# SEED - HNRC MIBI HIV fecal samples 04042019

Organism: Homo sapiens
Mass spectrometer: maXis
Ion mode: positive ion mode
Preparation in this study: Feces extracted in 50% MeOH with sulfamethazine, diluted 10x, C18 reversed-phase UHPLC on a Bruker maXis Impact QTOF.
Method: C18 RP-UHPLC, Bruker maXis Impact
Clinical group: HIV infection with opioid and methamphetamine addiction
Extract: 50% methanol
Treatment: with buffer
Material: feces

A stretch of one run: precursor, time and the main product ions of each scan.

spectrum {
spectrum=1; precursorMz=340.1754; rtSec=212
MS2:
- (89.061, 1000)
- (133.085, 657)
- (164.039, 727)
- (233.068, 518)
- (251.079, 668)
- (340.175, 570)
}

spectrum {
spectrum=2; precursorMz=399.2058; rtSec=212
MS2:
- (87.043, 56)
- (89.060, 298)
- (120.081, 107)
- (133.084, 234)
- (136.076, 63)
- (173.075, 94)
- (177.113, 122)
- (195.078, 57)
- (261.129, 176)
- (273.130, 113)
- (287.150, 101)
- (305.157, 417)
- (306.167, 81)
- (317.156, 211)
- (345.194, 61)
- (349.184, 499)
- (350.189, 154)
- (351.120, 63)
- (352.169, 63)
- (361.179, 325)
- (374.190, 69)
- (374.682, 71)
- (393.205, 516)
- (394.201, 63)
- (395.217, 72)
- (396.203, 121)
- (396.697, 308)
- (399.206, 1000)
}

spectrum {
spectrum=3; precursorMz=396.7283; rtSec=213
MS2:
- (89.060, 829)
- (129.055, 162)
- (130.064, 124)
- (133.086, 1000)
- (136.075, 151)
- (177.112, 194)
- (189.041, 145)
- (189.083, 125)
- (199.098, 128)
- (233.067, 148)
- (261.127, 388)
- (277.098, 193)
- (305.158, 338)
- (317.161, 213)
- (330.158, 135)
- (343.166, 118)
- (349.182, 800)
- (361.181, 520)
- (362.186, 130)
- (374.187, 219)
- (374.687, 245)
- (376.214, 142)
- (393.208, 762)
- (394.210, 177)
}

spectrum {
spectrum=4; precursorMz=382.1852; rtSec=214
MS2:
- (89.059, 224)
- (99.046, 173)
- (120.081, 112)
- (129.103, 142)
- (130.062, 104)
- (133.088, 111)
- (156.135, 214)
- (161.107, 106)
- (183.146, 256)
- (233.070, 172)
- (261.130, 284)
- (303.142, 222)
- (331.168, 120)
- (347.163, 140)
- (349.178, 112)
- (375.194, 164)
- (382.185, 1000)
}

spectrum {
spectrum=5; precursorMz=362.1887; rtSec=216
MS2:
- (89.060, 737)
- (110.072, 49)
- (130.063, 81)
- (133.086, 750)
- (134.089, 62)
- (144.076, 93)
- (145.017, 57)
- (177.111, 312)
- (188.069, 55)
- (189.045, 57)
- (205.090, 48)
- (211.117, 80)
- (217.105, 48)
- (221.137, 52)
- (233.069, 63)
- (251.080, 60)
- (277.094, 59)
- (329.140, 58)
- (331.169, 85)
- (359.681, 155)
- (360.186, 46)
- (360.687, 61)
- (362.189, 1000)
}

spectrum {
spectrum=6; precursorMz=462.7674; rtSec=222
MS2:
- (87.048, 74)
- (89.060, 943)
- (101.059, 133)
- (120.081, 76)
- (131.070, 120)
- (133.086, 1000)
- (145.087, 103)
- (177.113, 411)
- (195.122, 80)
- (217.103, 147)
- (221.136, 60)
- (261.131, 251)
- (305.156, 334)
- (317.154, 133)
- (349.181, 490)
- (350.183, 100)
- (361.180, 161)
- (362.186, 60)
- (393.207, 570)
- (394.206, 89)
- (405.208, 432)
- (406.210, 73)
- (437.232, 567)
- (438.234, 103)
- (440.226, 84)
- (449.235, 417)
- (450.230, 58)
}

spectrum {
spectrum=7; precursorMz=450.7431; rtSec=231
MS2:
- (73.031, 21)
- (87.048, 24)
- (89.061, 367)
- (120.081, 34)
- (122.065, 21)
- (124.080, 24)
- (129.103, 28)
- (133.086, 478)
- (136.077, 25)
- (144.077, 130)
- (166.088, 42)
- (174.074, 19)
- (177.113, 205)
- (178.116, 22)
- (188.103, 19)
- (199.093, 28)
- (221.138, 61)
- (305.156, 27)
- (375.200, 20)
- (447.740, 42)
- (448.235, 30)
- (448.737, 20)
- (450.743, 1000)
}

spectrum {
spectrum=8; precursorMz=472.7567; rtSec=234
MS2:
- (73.031, 43)
- (80.055, 61)
- (84.082, 28)
- (87.046, 42)
- (89.060, 408)
- (90.065, 46)
- (102.068, 83)
- (124.081, 53)
- (131.073, 24)
- (133.087, 570)
- (134.090, 64)
- (144.078, 115)
- (146.093, 39)
- (166.090, 54)
- (177.113, 264)
- (178.116, 42)
- (188.102, 37)
- (199.095, 32)
- (221.137, 29)
- (345.171, 36)
- (346.175, 28)
- (375.196, 24)
- (391.198, 33)
- (435.217, 34)
- (437.238, 24)
- (469.745, 35)
- (470.248, 35)
- (472.757, 1000)
}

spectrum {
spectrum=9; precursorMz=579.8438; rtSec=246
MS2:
- (73.030, 31)
- (80.056, 40)
- (87.046, 68)
- (89.061, 708)
- (90.064, 37)
- (102.069, 98)
- (117.092, 28)
- (122.066, 25)
- (124.081, 98)
- (131.072, 49)
- (133.087, 1000)
- (134.090, 76)
- (144.078, 278)
- (146.095, 47)
- (155.100, 74)
- (166.091, 184)
- (175.096, 42)
- (177.113, 583)
- (178.116, 48)
- (188.104, 92)
- (199.126, 33)
- (210.117, 39)
- (221.139, 162)
- (265.165, 47)
- (283.176, 24)
}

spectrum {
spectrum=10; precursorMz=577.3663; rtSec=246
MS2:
- (80.057, 47)
- (87.045, 50)
- (89.061, 690)
- (102.069, 126)
- (117.092, 27)
- (124.082, 91)
- (131.071, 31)
- (133.087, 1000)
- (134.091, 72)
- (144.078, 326)
- (146.095, 57)
- (155.100, 113)
- (166.091, 188)
- (175.097, 49)
- (177.113, 573)
- (178.117, 51)
- (188.104, 83)
- (199.123, 39)
- (210.118, 38)
- (221.139, 160)
- (243.123, 23)
- (265.165, 38)
- (283.174, 20)
- (287.146, 30)
- (309.193, 37)
- (479.246, 22)
- (523.266, 22)
- (569.311, 25)
}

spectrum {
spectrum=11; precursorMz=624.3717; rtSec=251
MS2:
- (89.062, 30)
- (133.087, 41)
- (393.972, 27)
- (455.986, 23)
- (477.988, 39)
- (540.006, 112)
- (558.015, 37)
- (622.028, 1000)
}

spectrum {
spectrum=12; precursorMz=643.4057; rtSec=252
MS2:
- (73.029, 24)
- (80.056, 62)
- (86.099, 27)
- (87.046, 74)
- (89.062, 623)
- (102.069, 88)
- (111.074, 32)
- (117.092, 38)
- (124.082, 101)
- (129.104, 33)
- (131.071, 57)
- (133.087, 1000)
- (134.091, 64)
- (144.079, 204)
- (146.094, 41)
- (155.100, 124)
- (166.092, 150)
- (175.098, 66)
- (177.114, 504)
- (178.118, 74)
- (188.103, 60)
- (199.127, 63)
- (210.119, 26)
- (221.140, 190)
- (222.142, 24)
- (265.166, 53)
- (331.171, 26)
- (611.327, 25)
}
